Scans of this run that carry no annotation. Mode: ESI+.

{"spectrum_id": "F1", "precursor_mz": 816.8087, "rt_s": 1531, "MZ": [177.104, 265.249, 269.101, 309.289, 339.362, 383.306, 543.443, 547.491, 797.599, 798.562, 799.616, 800.739], "intensity": [3, 3, 5, 4, 4, 4, 8, 7, 100, 40, 23, 6]}

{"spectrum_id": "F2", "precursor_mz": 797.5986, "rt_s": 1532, "MZ": [221.266, 265.232, 309.265, 339.245, 353.386, 383.300, 397.306, 441.531, 533.527, 547.484, 665.513, 709.497, 753.573, 754.656], "intensity": [40, 50, 56, 80, 28, 59, 32, 20, 28, 100, 22, 57, 64, 21]}

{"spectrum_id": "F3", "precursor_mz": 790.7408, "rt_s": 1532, "MZ": [265.322, 309.354, 313.389, 353.337, 357.276, 406.398, 407.425, 547.503, 771.473, 772.555, 773.600], "intensity": [4, 4, 4, 3, 5, 32, 5, 5, 100, 46, 11]}

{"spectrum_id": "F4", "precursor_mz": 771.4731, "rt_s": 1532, "MZ": [177.188, 221.234, 265.180, 309.221, 313.295, 353.314, 357.236, 397.358, 441.383, 459.420, 547.460, 639.345, 683.458, 727.613], "intensity": [34, 35, 42, 45, 73, 40, 92, 34, 20, 20, 100, 25, 55, 59]}

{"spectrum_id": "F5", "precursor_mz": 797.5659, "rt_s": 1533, "MZ": [177.134, 221.094, 265.160, 309.256, 339.372, 353.220, 383.362, 441.366, 459.352, 485.415, 547.376, 548.240, 709.566, 753.516], "intensity": [26, 26, 41, 31, 38, 40, 43, 21, 18, 21, 100, 21, 55, 31]}

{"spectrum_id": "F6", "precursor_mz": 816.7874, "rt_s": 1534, "MZ": [265.190, 269.149, 339.346, 383.338, 543.353, 547.415, 797.617, 798.644, 799.663, 800.576], "intensity": [3, 5, 4, 3, 8, 6, 100, 41, 22, 5]}

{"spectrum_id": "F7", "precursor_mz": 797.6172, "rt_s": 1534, "MZ": [177.065, 221.179, 265.161, 309.275, 339.320, 353.289, 383.336, 397.291, 441.301, 547.382, 577.476, 709.652, 753.581, 754.621], "intensity": [27, 30, 46, 40, 50, 37, 60, 32, 29, 100, 20, 45, 61, 24]}

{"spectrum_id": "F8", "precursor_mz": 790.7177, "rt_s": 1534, "MZ": [309.194, 313.356, 353.262, 357.272, 406.368, 547.382, 771.500, 772.555, 773.581], "intensity": [3, 4, 3, 5, 20, 4, 100, 47, 14]}

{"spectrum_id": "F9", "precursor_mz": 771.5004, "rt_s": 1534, "MZ": [221.147, 265.276, 309.317, 313.209, 353.318, 357.250, 397.387, 507.519, 547.423, 639.512, 683.550, 727.557, 728.597, 753.344], "intensity": [28, 52, 36, 54, 47, 77, 35, 15, 100, 15, 39, 31, 17, 15]}

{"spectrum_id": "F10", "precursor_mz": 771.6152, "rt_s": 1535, "MZ": [177.148, 221.065, 265.167, 309.247, 313.342, 353.344, 357.223, 358.233, 397.389, 547.423, 548.454, 683.575, 727.654, 728.676], "intensity": [45, 32, 57, 56, 62, 47, 89, 20, 36, 100, 23, 55, 46, 18]}

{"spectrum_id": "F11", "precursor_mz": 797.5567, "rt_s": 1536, "MZ": [177.178, 265.253, 295.368, 309.362, 339.307, 353.311, 382.774, 383.387, 397.309, 441.424, 547.534, 548.527, 709.568, 753.430], "intensity": [33, 35, 19, 46, 64, 37, 18, 43, 25, 28, 100, 18, 49, 51]}

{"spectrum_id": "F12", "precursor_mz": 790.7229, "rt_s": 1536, "MZ": [309.271, 313.278, 353.313, 357.229, 406.362, 547.466, 771.580, 772.597, 773.603], "intensity": [3, 4, 3, 5, 15, 5, 100, 42, 12]}

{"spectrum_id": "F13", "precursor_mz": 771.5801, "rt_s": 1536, "MZ": [177.019, 221.211, 265.104, 309.204, 313.268, 353.269, 357.302, 397.200, 485.419, 507.506, 547.386, 548.462, 683.559, 727.585], "intensity": [46, 35, 41, 58, 89, 44, 91, 35, 20, 22, 100, 28, 44, 56]}

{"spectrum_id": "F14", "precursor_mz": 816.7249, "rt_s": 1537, "MZ": [177.184, 265.234, 269.058, 309.185, 339.290, 353.306, 383.292, 542.432, 543.486, 547.389, 797.651, 798.593, 799.568, 800.585], "intensity": [3, 4, 7, 4, 3, 3, 4, 3, 12, 8, 100, 41, 24, 6]}

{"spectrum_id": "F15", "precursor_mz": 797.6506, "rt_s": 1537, "MZ": [177.180, 221.038, 265.119, 309.206, 339.330, 353.211, 383.314, 397.382, 441.347, 547.375, 548.458, 709.577, 710.669, 753.669], "intensity": [27, 30, 40, 45, 46, 46, 64, 29, 23, 100, 27, 45, 24, 71]}

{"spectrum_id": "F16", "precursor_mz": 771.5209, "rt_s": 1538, "MZ": [177.173, 221.152, 265.184, 309.217, 313.316, 353.169, 357.292, 397.303, 441.294, 547.365, 548.518, 683.617, 727.623, 728.732], "intensity": [45, 36, 62, 39, 76, 55, 98, 30, 19, 100, 17, 46, 58, 20]}

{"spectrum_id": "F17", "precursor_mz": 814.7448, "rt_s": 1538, "MZ": [177.189, 247.219, 265.175, 269.096, 309.170, 339.291, 353.246, 397.276, 541.311, 547.382, 795.609, 796.601, 797.641, 798.683], "intensity": [4, 3, 4, 4, 4, 4, 4, 3, 8, 7, 18, 7, 100, 42]}

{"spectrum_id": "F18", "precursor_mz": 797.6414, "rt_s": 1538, "MZ": [177.216, 221.160, 265.102, 309.347, 339.411, 353.320, 383.256, 397.296, 441.389, 485.515, 547.366, 548.441, 709.628, 753.606], "intensity": [33, 18, 27, 35, 28, 28, 33, 27, 15, 16, 100, 20, 30, 41]}

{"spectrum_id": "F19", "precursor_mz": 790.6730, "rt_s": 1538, "MZ": [309.224, 313.354, 353.279, 357.316, 406.465, 547.349, 771.618, 772.635, 773.556], "intensity": [3, 4, 3, 5, 14, 5, 100, 39, 11]}

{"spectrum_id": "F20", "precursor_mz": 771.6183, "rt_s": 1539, "MZ": [221.223, 265.211, 309.309, 313.255, 353.358, 357.204, 397.381, 485.532, 507.330, 547.462, 551.565, 639.442, 683.497, 727.554], "intensity": [38, 55, 65, 88, 46, 100, 35, 17, 17, 93, 24, 19, 53, 48]}

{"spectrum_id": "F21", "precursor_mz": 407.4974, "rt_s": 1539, "MZ": [360.381, 361.388], "intensity": [100, 26]}

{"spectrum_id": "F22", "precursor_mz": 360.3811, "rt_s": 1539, "MZ": [263.102, 341.915], "intensity": [93, 100]}

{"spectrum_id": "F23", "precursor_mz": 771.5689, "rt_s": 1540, "MZ": [177.199, 265.292, 309.241, 313.334, 353.410, 357.370, 397.318, 441.406, 507.563, 547.535, 639.513, 683.469, 727.560, 728.552], "intensity": [41, 34, 46, 73, 32, 74, 24, 30, 19, 100, 16, 54, 41, 17]}

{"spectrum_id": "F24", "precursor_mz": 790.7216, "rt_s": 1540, "MZ": [309.384, 313.324, 357.201, 406.420, 547.371, 771.620, 772.569, 773.595], "intensity": [4, 4, 5, 13, 5, 100, 45, 12]}

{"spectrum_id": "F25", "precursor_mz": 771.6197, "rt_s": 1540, "MZ": [177.194, 221.241, 265.200, 309.354, 313.323, 353.347, 357.170, 397.294, 441.354, 547.394, 548.420, 683.576, 727.562, 728.682], "intensity": [40, 40, 51, 50, 70, 43, 100, 38, 19, 96, 28, 43, 51, 19]}

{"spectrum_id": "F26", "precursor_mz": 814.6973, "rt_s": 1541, "MZ": [247.136, 265.280, 269.058, 309.333, 339.334, 353.359, 383.224, 541.418, 547.368, 795.595, 796.826, 797.715, 798.665, 812.648], "intensity": [6, 4, 3, 4, 5, 3, 4, 10, 9, 24, 16, 100, 32, 3]}

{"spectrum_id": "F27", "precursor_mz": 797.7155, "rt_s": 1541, "MZ": [221.239, 265.276, 275.256, 309.357, 339.298, 353.345, 381.416, 383.309, 397.321, 441.437, 547.403, 548.512, 709.770, 753.465], "intensity": [29, 20, 14, 42, 34, 29, 17, 43, 20, 15, 100, 20, 26, 34]}

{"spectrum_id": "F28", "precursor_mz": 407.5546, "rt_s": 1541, "MZ": [360.350, 361.379], "intensity": [100, 27]}

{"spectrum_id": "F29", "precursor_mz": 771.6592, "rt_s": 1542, "MZ": [177.132, 221.128, 265.224, 309.281, 313.236, 353.192, 357.259, 397.376, 441.259, 547.353, 548.377, 683.607, 727.648, 728.726], "intensity": [46, 42, 41, 52, 61, 39, 76, 44, 23, 100, 22, 55, 60, 20]}

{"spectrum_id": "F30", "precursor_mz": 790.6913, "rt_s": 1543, "MZ": [309.321, 313.362, 357.210, 406.392, 547.441, 771.529, 772.552, 773.548], "intensity": [3, 4, 5, 16, 6, 100, 45, 11]}

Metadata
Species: Halococcoides cellulosivorans
Acquired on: LTQ XL
Material: archaeal biomass lipid extract
Setting: hypersaline lake isolate
Data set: Lipidome of archaea From Hypersaline Lakes2
